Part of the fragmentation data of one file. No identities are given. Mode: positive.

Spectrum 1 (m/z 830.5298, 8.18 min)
184.0728/1.000|542.1760/0.049|732.5449/0.179

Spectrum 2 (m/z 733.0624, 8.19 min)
184.0728/1.000|185.0762/0.101

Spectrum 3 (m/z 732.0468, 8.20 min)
184.0728/1.000

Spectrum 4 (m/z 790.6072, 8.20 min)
87.0100/0.043|184.0728/1.000|234.9715/0.053|310.9606/0.045|389.3331/0.054|732.5504/0.145

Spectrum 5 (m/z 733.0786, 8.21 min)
184.0728/1.000|185.0761/0.104

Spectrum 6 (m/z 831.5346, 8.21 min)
114.1178/0.069|140.0058/0.084|184.0725/1.000|185.0761/0.082|276.7823/0.085|366.0677/0.084|382.1155/0.083|398.1051/0.086|423.7941/0.088|733.5460/0.268

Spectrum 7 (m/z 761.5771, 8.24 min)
83.0206/0.048|111.9585/0.049|149.9237/0.047|181.2142/0.054|184.0728/1.000|185.0765/0.347|186.0772/0.246|413.3267/0.057|761.5688/0.106

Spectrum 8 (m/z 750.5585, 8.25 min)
181.9077/0.080|184.0729/1.000|312.7793/0.101|498.8096/0.098|541.5146/0.099|750.5627/0.117

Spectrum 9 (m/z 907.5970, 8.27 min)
66.0113/0.125|125.9329/0.143|168.8454/0.142|210.2537/0.153|280.7131/0.189|338.6695/0.199|614.5765/0.182|628.5358/0.403|630.5430/1.000|897.4632/0.166

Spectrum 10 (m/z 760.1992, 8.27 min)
184.0728/1.000|185.0764/0.239|186.0772/0.091

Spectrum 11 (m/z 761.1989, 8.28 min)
184.0727/1.000|185.0763/0.355|186.0772/0.258

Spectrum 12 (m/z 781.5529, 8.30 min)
77.9870/0.167|86.0960/0.349|93.0312/0.157|96.0684/0.156|146.9810/1.000|184.0723/0.759|261.2633/0.189|296.9189/0.200|356.3168/0.236|576.5028/0.282|597.4845/0.271|598.4836/0.816|722.4739/0.825|781.5484/0.779

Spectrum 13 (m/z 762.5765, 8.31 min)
184.0730/0.082|577.5174/1.000

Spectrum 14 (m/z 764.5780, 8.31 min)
81.0699/0.084|100.9045/0.066|184.0726/1.000|313.2711/0.086|577.5150/0.187|578.5160/0.125|579.5249/0.982|623.5032/0.786

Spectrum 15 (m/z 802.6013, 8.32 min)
79.0853/0.046|184.0728/1.000|395.8617/0.082|758.5628/0.120

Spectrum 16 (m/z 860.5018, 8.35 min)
81.8716/0.114|209.8763/0.175|313.8548/0.155|324.1870/0.148|391.0081/0.147|577.5170/1.000|593.3439/0.157|666.0515/0.176

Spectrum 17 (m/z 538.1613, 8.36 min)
83.9101/0.111|94.0600/0.121|167.0551/0.236|239.0946/0.136|283.0466/0.182|299.0607/0.707|300.0626/0.425|301.0580/1.000|305.6919/0.133|320.8474/0.147|344.7527/0.127|351.7256/0.144|376.0659/0.137|417.0340/0.467|505.1007/0.421|518.0953/0.185

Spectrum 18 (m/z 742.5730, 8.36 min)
77.0894/0.052|82.0302/0.057|146.9811/0.109|184.0728/1.000|198.1737/0.062|209.9507/0.058|216.8017/0.062|225.1451/0.071|559.4681/0.120|683.4563/0.120

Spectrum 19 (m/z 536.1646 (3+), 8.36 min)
149.0437/0.066|167.0550/0.110|239.0939/0.063|262.2519/0.534|280.2622/0.042|281.0492/0.160|299.0606/1.000|344.9746/0.042|359.0273/0.135|415.0349/0.333|500.4823/0.070|503.1066/0.403|518.4908/0.365|519.1376/0.161|536.1642/0.101

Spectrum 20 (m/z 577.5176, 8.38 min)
59.0408/0.453|179.8863/0.545|197.7907/0.529|338.2302/0.504|376.8768/0.561|543.3969/0.556|577.5200/1.000

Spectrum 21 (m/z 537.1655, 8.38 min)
80.0635/0.081|149.0446/0.152|167.0552/0.346|239.0954/0.110|240.0955/0.124|250.2502/0.151|262.2509/0.555|263.2553/0.787|281.0497/0.115|281.2657/0.105|282.0486/0.155|299.0604/0.951|300.0611/1.000|301.6773/0.089|360.0272/0.118|379.1203/0.096|416.0368/0.435|504.1043/0.368|519.4967/0.265

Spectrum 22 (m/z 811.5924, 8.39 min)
64.0398/0.055|74.8862/0.052|118.0076/0.058|184.0727/1.000|185.0769/0.299|186.0781/0.237|207.9978/0.074|375.8673/0.065|442.4132/0.084|541.8742/0.063|578.5073/0.064|769.5964/0.063

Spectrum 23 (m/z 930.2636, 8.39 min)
132.0466/0.197|170.0605/0.206|293.3268/0.193|357.0675/0.376|358.0681/0.300|373.7788/0.230|653.5482/1.000|861.7159/0.221

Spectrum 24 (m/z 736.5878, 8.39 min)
184.0728/1.000|185.0757/0.075|186.0775/0.054|736.5771/0.063

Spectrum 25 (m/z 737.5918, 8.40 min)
51.9894/0.079|52.0147/0.070|102.9172/0.074|184.0732/1.000|185.0765/0.124|222.9245/0.097|376.2802/0.095|468.9967/0.122|653.7719/0.099

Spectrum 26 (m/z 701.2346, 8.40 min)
73.0467/0.070|170.0295/0.059|223.0631/0.079|252.2662/0.082|264.2674/1.000|265.2710/0.767|283.2819/0.094|286.0119/0.079|299.0586/0.093|355.0684/0.293|356.0678/0.365|360.0262/0.110|371.0999/0.117|372.0996/0.131|429.0871/0.082|503.4978/0.260|520.5035/0.137|521.5115/0.532|529.8759/0.065|683.5613/0.299

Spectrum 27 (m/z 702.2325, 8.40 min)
80.1152/0.225|127.9693/0.321|145.9908/0.327|146.1745/0.342|157.1807/0.305|200.1107/0.337|264.2689/1.000|265.2717/0.816|299.0591/0.444|355.0703/0.878|356.0706/0.599|357.0689/0.836|409.0204/0.339|427.7245/0.354|430.0842/0.307|431.0824/0.500|522.5113/0.491|612.1341/0.378

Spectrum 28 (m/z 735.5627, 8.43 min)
169.1520/0.063|184.0724/1.000|185.0762/0.432|186.0776/0.297|735.5521/0.098

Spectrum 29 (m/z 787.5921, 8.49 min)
126.9654/0.043|184.0726/1.000|185.0766/0.349|186.0775/0.219|422.9164/0.054|531.9771/0.061|534.0330/0.068|593.7526/0.060|605.8897/0.057|787.5882/0.104

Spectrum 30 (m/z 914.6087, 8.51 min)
71.0855/0.559|125.9256/0.215|237.1505/0.214|383.8013/0.280|420.7326/0.233|637.5501/1.000

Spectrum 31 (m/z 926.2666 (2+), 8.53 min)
147.7724/0.296|155.8260/0.316|157.0421/0.366|182.3094/0.410|205.5780/0.395|300.0583/0.479|338.9027/0.548|355.0704/1.000|357.0707/0.495|406.3624/0.492|444.3798/0.564|694.7112/0.650|1027.6804/0.655|1612.1902/0.807|1644.6554/0.671

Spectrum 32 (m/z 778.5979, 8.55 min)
108.9689/0.045|158.1838/0.051|166.1718/0.059|184.0727/1.000|277.1565/0.047

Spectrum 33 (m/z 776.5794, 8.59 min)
149.9199/0.112|184.0725/1.000|396.0405/0.126|591.5332/0.785|776.5713/0.143

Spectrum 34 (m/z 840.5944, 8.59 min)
83.0855/0.117|106.0874/0.091|528.1451/0.109|542.9525/0.104|563.5385/1.000

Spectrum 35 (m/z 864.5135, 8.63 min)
108.9999/0.194|148.1243/0.164|176.2069/0.187|333.7862/0.204|339.2897/0.320|625.5168/1.000|828.2912/0.206

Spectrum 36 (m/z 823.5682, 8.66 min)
62.9009/0.174|71.0855/0.206|75.9224/0.199|110.8440/0.199|184.0727/1.000|214.9785/0.262|269.1183/0.216|563.5339/0.569

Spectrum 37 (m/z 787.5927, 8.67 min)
184.0727/1.000|185.0765/0.337|186.0770/0.285|787.5852/0.119

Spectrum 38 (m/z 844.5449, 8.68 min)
59.9699/0.049|83.0391/0.058|93.9588/0.068|184.0727/1.000|279.0155/0.090|434.2950/0.064|441.4965/0.068|509.8291/0.072|746.5610/0.201

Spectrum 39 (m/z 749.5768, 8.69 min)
67.0542/0.048|81.0696/0.045|184.0728/1.000|185.0764/0.378|186.0771/0.263|187.0801/0.043|364.2588/0.133|365.2627/0.114|385.2723/0.350|386.2756/0.550|749.5767/0.111

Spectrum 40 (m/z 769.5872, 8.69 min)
86.0961/0.085|146.9815/0.181|184.0727/1.000|185.0765/0.257|186.0771/0.056|208.0969/0.042|254.0467/0.041|323.1318/0.048|543.3469/0.048|564.5034/0.059|586.4818/0.162|588.2360/0.059|686.4359/0.052|710.4743/0.101

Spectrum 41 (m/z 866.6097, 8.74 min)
123.8364/0.350|125.0475/0.309|175.1979/0.385|181.1883/0.342|233.8633/0.357|274.8094/0.345|369.3950/0.405|514.4151/0.482|589.5508/1.000

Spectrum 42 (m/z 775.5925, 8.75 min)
184.0728/1.000|185.0761/0.350|186.0776/0.262|355.3251/0.041|385.2718/0.303|386.2754/0.384|390.2755/0.127|391.2813/0.050|775.5876/0.147

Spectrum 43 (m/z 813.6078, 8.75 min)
92.0066/0.108|114.9301/0.111|184.0728/1.000|185.0767/0.405|186.0766/0.284|213.2300/0.128|256.9563/0.112|284.2933/0.112|294.2878/0.168

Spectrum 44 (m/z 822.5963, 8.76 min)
79.9601/0.072|184.0727/1.000|392.1043/0.083|407.0947/0.090

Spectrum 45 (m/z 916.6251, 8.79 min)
83.0798/0.326|139.0708/0.324|145.8796/0.323|177.7957/0.350|181.0339/0.362|274.8377/0.361|344.0146/0.330|474.1170/0.383|639.5659/1.000

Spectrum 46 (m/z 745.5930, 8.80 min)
184.0728/1.000|185.0762/0.148|745.5951/0.084

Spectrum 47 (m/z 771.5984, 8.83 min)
92.8763/0.059|101.9019/0.050|132.0031/0.068|184.0728/1.000|185.0763/0.261|186.0770/0.169|198.7873/0.072|233.8807/0.065|548.7742/0.074

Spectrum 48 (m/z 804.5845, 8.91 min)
184.0728/1.000|804.5944/0.062

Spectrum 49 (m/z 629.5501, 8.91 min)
98.0534/0.362|112.9495/0.387|214.2186/0.382|341.3025/0.573|466.1805/0.473|629.5455/1.000

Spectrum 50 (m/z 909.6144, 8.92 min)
147.9034/0.152|166.1586/0.155|200.8717/0.175|211.1982/0.191|342.3077/0.348|630.5458/0.566|631.5560/0.463|632.5590/1.000

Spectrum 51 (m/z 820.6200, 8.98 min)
184.0727/1.000|820.6173/0.058

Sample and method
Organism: Homo sapiens
Instrument: Thermo Q Exactive Orbitrap
Genotype: empty vector control
Material: prostate cancer cells
Strain: CWR22res
Extract: butanol-methanol 1:1
Sample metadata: chromatography: Reversed phase; Acquity CSH C18 (100 x 2.1mm, 1.7um); condition: CWR22res_EV
Data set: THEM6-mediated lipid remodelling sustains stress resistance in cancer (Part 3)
